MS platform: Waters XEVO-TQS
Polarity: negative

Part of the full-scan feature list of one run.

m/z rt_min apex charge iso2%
114.464 3.40 1.8e6 - -
201.150 3.40 1.8e6 - -
273.619 3.40 1.3e6 - -
236.873 3.44 5.2e6 - -
195.836 3.44 4.7e6 - -
196.092 3.44 4.6e6 - -
272.595 3.44 4.6e6 - -
196.860 3.44 4.5e6 - -
154.542 3.44 4.4e6 - -
195.324 3.44 4.2e6 - -
195.900 3.44 4.2e6 - -
236.809 3.44 4.2e6 - -
114.784 3.44 4.1e6 - -
116.448 3.44 4.1e6 - -
272.723 3.44 4.1e6 - -
272.979 3.44 4.0e6 - -
195.964 3.44 3.8e6 - -
195.772 3.44 3.7e6 - -
195.580 3.44 3.6e6 - -
195.644 3.44 3.4e6 - -
237.001 3.44 3.2e6 - -
236.681 3.44 3.1e6 - -
306.652 3.44 3.1e6 - -
272.467 3.44 2.9e6 - -
273.875 3.44 2.9e6 - -
306.844 3.44 2.8e6 - -
236.617 3.44 2.8e6 - -
237.129 3.44 2.7e6 - -
236.745 3.44 2.7e6 - -
236.489 3.44 2.6e6 - -
237.193 3.44 2.4e6 - -
194.299 3.44 2.4e6 - -
236.553 3.44 2.1e6 - -
274.003 3.44 2.0e6 - -
195.452 3.44 2.0e6 - -
156.847 3.44 2.0e6 - -
196.220 3.44 1.7e6 - -
192.891 3.44 1.6e6 - -
284.374 3.44 1.6e6 - -
119.329 3.44 1.4e6 - -
169.011 3.44 1.4e6 - -
169.139 3.44 1.2e6 - -
179.190 3.44 1.2e6 - -
272.915 3.49 4.7e6 - -
272.531 3.49 3.3e6 - -
76.945 3.49 3.2e6 - -
196.028 3.49 3.2e6 - -
272.403 3.49 3.1e6 - -
76.881 3.49 2.9e6 - -
273.171 3.49 2.8e6 - -
272.659 3.49 2.7e6 - -
273.107 3.49 2.6e6 - -
273.811 3.49 2.2e6 - -
273.555 3.49 2.1e6 - -
274.644 3.49 2.0e6 - -
220.868 3.49 1.5e6 - -
178.998 3.49 1.4e6 - -
325.217 3.49 1.4e6 - -
77.265 3.49 1.3e6 - -
173.941 3.49 9.3e5 - -
267.025 3.53 2.4e6 - -
273.939 3.53 2.0e6 - -
273.747 3.53 1.8e6 - -
267.089 3.53 1.8e6 - -
256.526 3.53 1.5e6 - -
171.956 3.53 1.1e6 - -
231.943 3.53 9.3e5 - -
397.938 3.58 2.0e6 - -
266.769 3.58 1.9e6 - -
178.678 3.58 1.8e6 - -
140.585 3.58 1.7e6 - -
211.073 3.58 1.3e6 - -
216.514 3.62 4.1e6 - -
232.519 3.62 3.9e6 - -
174.901 3.62 3.6e6 - -
140.713 3.62 3.6e6 - -
140.905 3.62 3.3e6 - -
143.594 3.62 2.8e6 - -
174.965 3.62 2.2e6 - -
61.579 3.62 2.1e6 - -
205.823 3.62 1.5e6 - -
233.352 3.66 1.6e6 - -
266.577 3.66 1.4e6 - -
267.730 3.66 1.2e6 - -
141.289 3.71 2.5e6 - -
221.060 3.71 2.1e6 - -
241.226 3.71 1.4e6 - -
149.740 3.75 3.2e6 - -
149.932 3.75 2.3e6 - -
256.014 3.75 1.9e6 - -
120.802 3.75 1.5e6 - -
256.783 3.75 1.4e6 - -
165.170 3.80 4.8e6 - -
164.850 3.80 4.6e6 - -
164.978 3.80 4.2e6 - -
58.506 3.80 3.6e6 - -
165.234 3.80 3.5e6 - -
165.298 3.80 2.4e6 - -
164.658 3.80 2.2e6 - -
149.676 3.80 2.2e6 - -
121.250 3.80 2.0e6 - -
120.738 3.80 1.8e6 - -
197.949 3.80 1.7e6 - -
273.811 3.80 1.6e6 - -
200.958 3.80 1.5e6 - -
164.722 3.84 3.6e6 - -
164.529 3.84 2.9e6 - -
140.521 3.84 1.2e6 - -
61.515 3.84 1.1e6 - -
164.786 3.88 3.4e6 - -
156.911 3.88 2.6e6 - -
157.231 3.88 2.2e6 - -
118.689 3.88 2.0e6 - -
293.081 3.88 2.0e6 - -
120.930 3.88 1.7e6 - -
150.125 3.93 4.5e6 - -
165.106 3.93 3.9e6 - -
150.189 3.93 3.5e6 - -
150.060 3.93 3.1e6 - -
149.868 3.93 2.9e6 - -
149.996 3.93 2.8e6 - -
149.804 3.93 2.5e6 - -
150.317 3.93 2.2e6 - -
149.612 3.93 2.1e6 - -
256.655 3.93 1.6e6 - -
214.786 3.93 1.3e6 - -
136.168 3.93 1.2e6 - -
121.122 3.97 2.1e6 - -
220.932 3.97 1.7e6 - -
274.772 3.97 1.6e6 - -
164.914 4.01 3.8e6 - -
164.593 4.01 2.6e6 - -
195.388 4.01 2.2e6 - -
177.078 4.01 1.8e6 - -
272.339 4.01 1.6e6 - -
156.783 4.01 1.5e6 - -
118.817 4.06 3.4e6 - -
136.040 4.06 1.7e6 - -
140.649 4.06 1.7e6 - -
256.334 4.06 1.5e6 - -
257.039 4.06 1.4e6 - -
157.167 4.06 1.3e6 - -
220.996 4.10 2.4e6 - -
62.283 4.10 1.9e6 - -
170.804 4.10 1.7e6 - -
173.877 4.15 2.0e6 - -
220.804 4.15 1.5e6 - -
135.911 4.15 1.4e6 - -
310.941 4.15 1.1e6 - -
214.978 4.15 1.0e6 - -
346.470 4.19 3.5e6 - -
346.599 4.19 3.1e6 - -
397.874 4.19 2.5e6 - -
292.953 4.19 1.9e6 - -
133.991 4.19 1.7e6 - -
339.237 4.19 1.5e6 - -
234.824 4.19 1.3e6 - -
179.254 4.19 1.1e6 - -
234.888 4.23 2.0e6 - -
195.708 4.23 1.7e6 - -
293.145 4.23 1.7e6 - -
353.000 4.23 1.5e6 - -
311.005 4.23 1.4e6 - -
166.962 4.23 1.2e6 - -
272.851 4.28 3.7e6 - -
272.595 4.28 3.3e6 - -
236.937 4.28 2.8e6 - -
157.103 4.28 2.5e6 - -
240.842 4.28 2.4e6 - -
241.034 4.28 2.2e6 - -
273.811 4.28 2.1e6 - -
240.650 4.28 1.8e6 - -
236.681 4.28 1.8e6 - -
350.952 4.28 1.7e6 - -
240.778 4.28 1.6e6 - -
273.619 4.28 1.6e6 - -
249.036 4.28 1.4e6 - -
241.226 4.28 1.3e6 - -
339.173 4.28 1.3e6 - -
272.659 4.32 2.8e6 - -
173.749 4.32 2.1e6 - -
76.561 4.32 1.8e6 - -
178.742 4.32 1.8e6 - -
120.994 4.32 1.6e6 - -
157.039 4.32 1.6e6 - -
156.719 4.32 1.3e6 - -
96.921 4.37 3.1e6 - -
96.985 4.37 2.4e6 - -
96.601 4.37 2.2e6 - -
119.329 4.37 1.7e6 - -
236.745 4.37 1.5e6 - -
267.282 4.37 1.3e6 - -
141.033 4.41 5.1e6 - -
141.225 4.41 3.9e6 - -
141.161 4.41 2.9e6 - -
140.777 4.41 2.8e6 - -
140.585 4.41 1.9e6 - -
310.813 4.41 1.4e6 - -
76.625 4.45 3.2e6 - -
178.870 4.45 2.4e6 - -
77.201 4.45 2.3e6 - -
77.265 4.45 2.2e6 - -
256.975 4.45 1.6e6 - -
76.753 4.50 2.7e6 - -
174.069 4.50 2.0e6 - -
236.809 4.50 1.7e6 - -
425.464 4.50 1.6e6 - -
339.045 4.50 1.4e6 - -
426.233 4.50 1.2e6 - -
195.964 4.54 3.8e6 - -
173.813 4.54 3.0e6 - -
398.066 4.54 2.3e6 - -
295.065 4.54 1.8e6 - -
397.938 4.54 1.7e6 - -
273.683 4.54 1.6e6 - -
61.579 4.54 1.4e6 - -
164.529 4.54 1.3e6 - -
505.800 4.59 5.1e6 - -
505.736 4.59 4.5e6 - -
505.992 4.59 4.2e6 - -
505.416 4.59 4.1e6 - -
505.480 4.59 3.4e6 - -
272.403 4.59 2.9e6 - -
506.248 4.59 2.9e6 - -
506.184 4.59 2.8e6 - -
505.544 4.59 2.6e6 - -
216.963 4.59 2.0e6 - -
273.107 4.59 2.0e6 - -
258.831 4.59 1.8e6 - -
197.436 4.59 1.7e6 - -
370.796 4.59 1.4e6 - -
310.685 4.59 1.2e6 - -
329.122 4.59 1.1e6 - -
267.089 4.63 2.8e6 - -
257.039 4.63 2.6e6 - -
116.448 4.63 2.4e6 - -
324.961 4.63 1.6e6 - -
173.621 4.63 1.4e6 - -
121.122 4.63 1.4e6 - -
156.911 4.63 1.4e6 - -
273.875 4.63 1.3e6 - -
61.515 4.63 1.2e6 - -
232.391 4.67 3.0e6 - -
195.772 4.67 2.3e6 - -
221.060 4.67 2.2e6 - -
217.027 4.67 1.9e6 - -
220.868 4.67 1.9e6 - -
248.972 4.67 1.7e6 - -
505.288 4.67 1.6e6 - -
249.100 4.67 1.5e6 - -
195.580 4.67 1.5e6 - -
255.950 4.67 1.4e6 - -
273.619 4.67 1.3e6 - -
273.363 4.67 1.2e6 - -
135.847 4.67 1.2e6 - -
324.705 4.67 1.1e6 - -
216.771 4.67 1.0e6 - -
236.745 4.72 2.5e6 - -
266.833 4.72 2.4e6 - -
179.190 4.72 2.0e6 - -
282.710 4.72 2.0e6 - -
195.516 4.72 1.9e6 - -
249.036 4.72 1.7e6 - -
157.231 4.72 1.7e6 - -
237.129 4.72 1.6e6 - -
116.769 4.76 4.4e6 - -
196.476 4.76 3.5e6 - -
76.561 4.76 2.7e6 - -
61.771 4.76 2.5e6 - -
310.749 4.76 2.3e6 - -
256.590 4.76 1.9e6 - -
157.167 4.76 1.9e6 - -
198.781 4.76 1.6e6 - -
155.374 4.76 1.5e6 - -
248.780 4.76 1.4e6 - -
314.078 4.76 1.1e6 - -
292.825 4.81 4.4e6 - -
197.308 4.81 4.3e6 - -
196.540 4.81 4.3e6 - -
196.412 4.81 2.7e6 - -
196.156 4.81 2.7e6 - -
173.941 4.81 2.4e6 - -
157.039 4.81 2.1e6 - -
174.197 4.81 2.0e6 - -
237.001 4.81 1.8e6 - -
370.732 4.81 1.3e6 - -
211.009 4.81 1.2e6 - -
194.427 4.85 5.1e6 - -
178.806 4.85 2.3e6 - -
216.835 4.85 2.3e6 - -
173.428 4.85 2.1e6 - -
293.209 4.85 2.1e6 - -
199.101 4.85 2.1e6 - -
179.126 4.85 2.0e6 - -
178.678 4.85 1.8e6 - -
174.517 4.85 1.8e6 - -
195.452 4.85 1.7e6 - -
173.685 4.85 1.6e6 - -
248.652 4.85 1.4e6 - -
293.337 4.85 1.3e6 - -
197.500 4.85 1.1e6 - -
77.137 4.89 2.9e6 - -
272.467 4.89 2.8e6 - -
293.081 4.89 2.4e6 - -
195.708 4.89 2.2e6 - -
311.005 4.89 2.1e6 - -
339.365 4.89 2.0e6 - -
311.262 4.89 1.7e6 - -
325.025 4.89 1.7e6 - -
156.143 4.89 1.3e6 - -
255.758 4.89 1.3e6 - -
198.909 4.89 1.2e6 - -
295.001 4.89 1.2e6 - -
293.145 4.94 3.0e6 - -
272.723 4.94 2.6e6 - -
273.043 4.94 2.3e6 - -
293.273 4.94 1.8e6 - -
225.285 4.94 1.7e6 - -
217.219 4.94 1.5e6 - -
155.694 4.94 1.2e6 - -
173.364 4.98 4.1e6 - -
292.889 4.98 3.1e6 - -
272.531 4.98 2.8e6 - -
178.934 4.98 2.5e6 - -
225.029 4.98 2.2e6 - -
325.089 4.98 1.8e6 - -
235.016 4.98 1.8e6 - -
224.965 4.98 1.6e6 - -
234.696 4.98 1.3e6 - -
234.824 4.98 1.2e6 - -
167.218 4.98 1.1e6 - -
256.911 5.02 3.2e6 - -
256.462 5.02 2.7e6 - -
155.951 5.02 2.1e6 - -
179.062 5.02 1.8e6 - -
136.104 5.02 1.7e6 - -
311.133 5.02 1.7e6 - -
156.591 5.02 1.6e6 - -
255.886 5.02 1.5e6 - -
156.655 5.02 1.5e6 - -
221.252 5.02 1.4e6 - -
273.427 5.02 1.4e6 - -
156.207 5.02 1.4e6 - -
397.810 5.02 1.4e6 - -
155.246 5.07 4.9e6 - -
119.009 5.07 3.7e6 - -
292.761 5.07 3.2e6 - -
293.017 5.07 3.1e6 - -
156.975 5.07 2.4e6 - -
178.998 5.07 2.3e6 - -
256.526 5.07 2.1e6 - -
310.685 5.07 2.0e6 - -
257.167 5.07 1.9e6 - -
220.740 5.07 1.9e6 - -
256.398 5.07 1.7e6 - -
166.770 5.07 1.3e6 - -
232.455 5.11 3.1e6 - -
197.372 5.11 2.8e6 - -
256.014 5.11 1.8e6 - -
371.052 5.11 1.5e6 - -
115.040 5.11 1.4e6 - -
232.327 5.11 1.2e6 - -
256.270 5.11 1.1e6 - -
196.604 5.16 4.7e6 - -
256.783 5.16 3.1e6 - -
256.847 5.16 2.7e6 - -
195.836 5.16 2.6e6 - -
174.261 5.16 2.3e6 - -
256.655 5.16 2.2e6 - -
214.978 5.16 2.0e6 - -
221.316 5.16 1.9e6 - -
135.911 5.16 1.7e6 - -
215.106 5.16 1.4e6 - -
255.950 5.16 1.3e6 - -
164.529 5.16 1.2e6 - -
76.817 5.20 2.9e6 - -
77.201 5.20 2.2e6 - -
225.093 5.20 2.1e6 - -
236.873 5.20 1.9e6 - -
198.845 5.20 1.8e6 - -
199.037 5.20 1.8e6 - -
234.056 5.20 1.8e6 - -
217.155 5.20 1.7e6 - -
95.320 5.24 4.7e6 - -
154.478 5.24 4.0e6 - -
173.557 5.24 2.1e6 - -
167.090 5.24 2.1e6 - -
234.568 5.24 1.7e6 - -
224.901 5.24 1.5e6 - -
198.909 5.24 1.5e6 - -
119.329 5.24 1.3e6 - -
154.542 5.29 4.8e6 - -
233.160 5.29 4.3e6 - -
154.414 5.29 3.3e6 - -
256.718 5.29 2.7e6 - -
174.197 5.29 2.4e6 - -
274.067 5.29 1.7e6 - -
282.710 5.29 1.6e6 - -
256.142 5.29 1.4e6 - -
506.120 5.29 1.3e6 - -
